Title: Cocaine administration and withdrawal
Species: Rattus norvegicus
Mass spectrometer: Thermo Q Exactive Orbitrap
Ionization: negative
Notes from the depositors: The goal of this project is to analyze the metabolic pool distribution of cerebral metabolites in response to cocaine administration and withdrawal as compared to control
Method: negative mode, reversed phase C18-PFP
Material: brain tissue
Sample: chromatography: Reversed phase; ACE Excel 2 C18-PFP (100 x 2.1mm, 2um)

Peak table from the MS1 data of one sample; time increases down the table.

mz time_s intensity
207.0 38 1.5e4
271.0 38 2.7e4
725.3 38 2.2e4
716.8 38 1.9e4
456.0 38 1.8e4
198.0 38 1.7e4
253.0 38 1.7e4
993.5 38 1.5e4
382.9 38 3.5e4
643.9 38 3.3e4
880.9 38 3.2e4
288.0 38 3.2e4
377.1 38 3.2e4
350.9 38 3.1e4
594.7 38 3.1e4
614.0 38 3.1e4
628.1 38 3.0e4
710.9 38 2.9e4
494.9 38 2.9e4
721.9 38 2.8e4
663.9 38 2.8e4
208.0 38 2.7e4
355.1 38 2.7e4
445.1 38 2.6e4
266.1 38 2.6e4
832.7 38 2.5e4
282.0 38 2.5e4
230.1 38 2.5e4
517.8 38 2.4e4
623.0 38 2.3e4
647.8 38 2.3e4
272.0 38 2.3e4
688.7 38 2.2e4
910.6 38 2.2e4
882.5 38 2.2e4
911.7 38 2.2e4
524.0 38 2.1e4
407.1 38 1.9e4
554.8 38 1.8e4
407.8 38 1.7e4
884.5 38 1.7e4
247.2 38 1.5e4
456.9 38 1.5e4
513.9 38 1.4e4
465.7 38 1.3e4
608.2 38 1.3e4
320.0 39 3.3e4
758.8 39 3.2e4
329.9 39 3.1e4
541.8 39 3.1e4
869.9 39 3.0e4
504.0 39 3.0e4
352.0 39 2.9e4
428.9 39 2.9e4
551.9 39 2.9e4
529.3 39 2.8e4
807.1 39 2.8e4
995.6 39 2.7e4
836.1 39 2.7e4
423.8 39 2.7e4
728.7 39 2.7e4
856.7 39 2.7e4
620.8 39 2.6e4
920.2 39 2.6e4
563.8 39 2.6e4
636.0 39 2.6e4
748.7 39 2.5e4
941.9 39 2.5e4
930.8 39 2.4e4
848.9 39 2.4e4
290.1 39 2.4e4
885.4 39 2.4e4
970.8 39 2.4e4
662.3 39 2.3e4
595.9 39 2.3e4
918.2 39 2.3e4
586.7 39 2.2e4
589.9 39 2.2e4
509.9 39 2.2e4
891.8 39 2.2e4
339.0 39 2.1e4
771.8 39 2.1e4
674.8 39 2.1e4
582.6 39 2.1e4
641.8 39 2.1e4
625.1 39 2.1e4
599.9 39 2.1e4
829.5 39 2.1e4
665.8 39 2.1e4
766.3 39 2.0e4
464.9 39 1.9e4
542.8 39 1.9e4
925.0 39 1.9e4
960.0 39 1.9e4
673.6 39 1.9e4
505.0 39 1.9e4
838.9 39 1.9e4
991.2 39 1.8e4
743.0 39 1.8e4
550.9 39 1.8e4
